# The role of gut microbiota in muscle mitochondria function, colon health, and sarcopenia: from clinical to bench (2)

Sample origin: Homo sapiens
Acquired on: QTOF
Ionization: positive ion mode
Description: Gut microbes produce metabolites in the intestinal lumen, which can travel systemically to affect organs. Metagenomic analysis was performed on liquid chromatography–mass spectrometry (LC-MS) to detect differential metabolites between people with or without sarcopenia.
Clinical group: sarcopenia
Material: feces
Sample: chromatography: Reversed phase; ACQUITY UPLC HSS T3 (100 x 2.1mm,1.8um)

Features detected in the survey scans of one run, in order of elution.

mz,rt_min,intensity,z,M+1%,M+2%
219.112,3.12,3.6e2,-,-,-
301.119,3.12,3.5e2,-,-,-
613.266,3.12,3.1e2,-,-,-
149.096,3.12,2.9e2,-,-,-
184.096,3.13,7.1e2,-,-,-
253.143,3.13,4.8e2,-,-,-
311.149,3.13,3.7e2,-,-,-
239.128,3.13,3.0e2,-,-,-
323.196,3.13,2.7e2,-,-,-
210.111,3.14,1.8e3,-,-,-
387.155,3.14,1.7e3,-,-,-
174.149,3.14,1.1e3,-,-,-
235.111,3.14,6.4e2,-,-,-
365.173,3.14,5.8e2,-,-,-
118.086,3.14,4.2e2,-,-,-
171.101,3.14,4.0e2,-,-,-
107.049,3.14,3.4e2,-,-,-
160.076,3.14,2.9e2,-,-,-
225.111,3.15,9.9e2,-,-,-
209.117,3.15,9.3e2,-,-,-
207.101,3.15,8.8e2,-,-,-
211.133,3.15,7.2e2,-,-,-
330.238,3.15,5.8e2,-,-,-
195.101,3.15,5.5e2,-,-,-
215.126,3.15,5.4e2,-,-,-
306.169,3.15,3.6e2,-,-,-
137.097,3.15,3.5e2,-,-,-
285.127,3.15,3.4e2,-,-,-
243.118,3.15,2.8e2,-,-,-
335.160,3.16,1.3e3,1,36,-
308.185,3.16,1.1e3,-,-,-
405.285,3.16,1.1e3,-,-,-
167.106,3.16,9.9e2,-,-,-
165.091,3.16,6.1e2,-,-,-
136.922,3.16,4.4e2,-,-,-
333.146,3.16,4.4e2,-,-,-
356.184,3.16,4.1e2,-,-,-
313.155,3.16,7.3e2,-,-,-
525.266,3.16,6.8e2,-,-,-
223.095,3.16,6.1e2,-,-,-
169.084,3.16,4.3e2,-,-,-
354.145,3.16,3.9e2,-,-,-
214.086,3.16,3.8e2,-,-,-
263.139,3.16,3.7e2,-,-,-
71.953,3.16,3.2e2,-,-,-
244.097,3.17,1.4e3,-,-,-
325.183,3.17,1.2e3,-,-,-
230.139,3.17,1.1e3,-,-,-
377.145,3.17,7.0e2,-,-,-
226.108,3.17,6.3e2,-,-,-
283.145,3.17,5.6e2,-,-,-
252.121,3.17,4.7e2,-,-,-
232.116,3.17,4.4e2,-,-,-
269.137,3.18,5.0e2,-,-,-
228.123,3.19,1.4e3,-,-,-
267.170,3.19,7.4e2,-,-,-
477.230,3.19,6.4e2,-,-,-
472.274,3.19,5.7e2,-,-,-
341.206,3.19,4.8e2,-,-,-
355.222,3.19,4.3e2,-,-,-
70.958,3.19,3.4e2,-,-,-
212.130,3.19,3.0e2,-,-,-
285.180,3.19,2.9e2,-,-,-
266.175,3.20,1.6e3,-,-,-
184.170,3.20,1.3e3,-,-,-
245.186,3.20,1.2e3,-,-,-
227.175,3.20,5.0e2,-,-,-
251.127,3.20,4.9e2,-,-,-
84.081,3.20,3.9e2,-,-,-
282.170,3.20,3.3e2,-,-,-
113.060,3.21,4.8e2,-,-,-
315.137,3.21,4.3e2,-,-,-
169.122,3.21,3.5e2,-,-,-
321.181,3.21,2.5e2,-,-,-
362.241,3.21,8.3e2,-,-,-
243.114,3.21,6.3e2,-,-,-
262.118,3.21,5.1e2,-,-,-
169.076,3.21,4.9e2,-,-,-
131.930,3.21,3.3e2,-,-,-
281.136,3.21,2.7e2,-,-,-
340.259,3.22,1.4e3,-,-,-
256.133,3.22,1.1e3,-,-,-
241.097,3.22,8.5e2,-,-,-
304.212,3.23,6.4e2,-,-,-
330.201,3.23,4.3e2,-,-,-
251.175,3.23,3.5e2,-,-,-
467.188,3.23,3.4e2,-,-,-
338.967,3.23,3.4e2,-,-,-
335.196,3.24,5.9e2,-,-,-
145.134,3.25,9.2e2,-,-,-
89.060,3.25,4.8e2,-,-,-
256.165,3.25,4.4e2,-,-,-
377.206,3.25,4.3e2,-,-,-
157.974,3.25,3.4e2,-,-,-
125.026,3.25,2.6e2,-,-,-
323.197,3.26,4.3e2,-,-,-
280.189,3.26,1.6e3,-,-,-
222.185,3.27,5.5e2,-,-,-
288.134,3.28,7.2e2,-,-,-
253.190,3.28,3.7e2,-,-,-
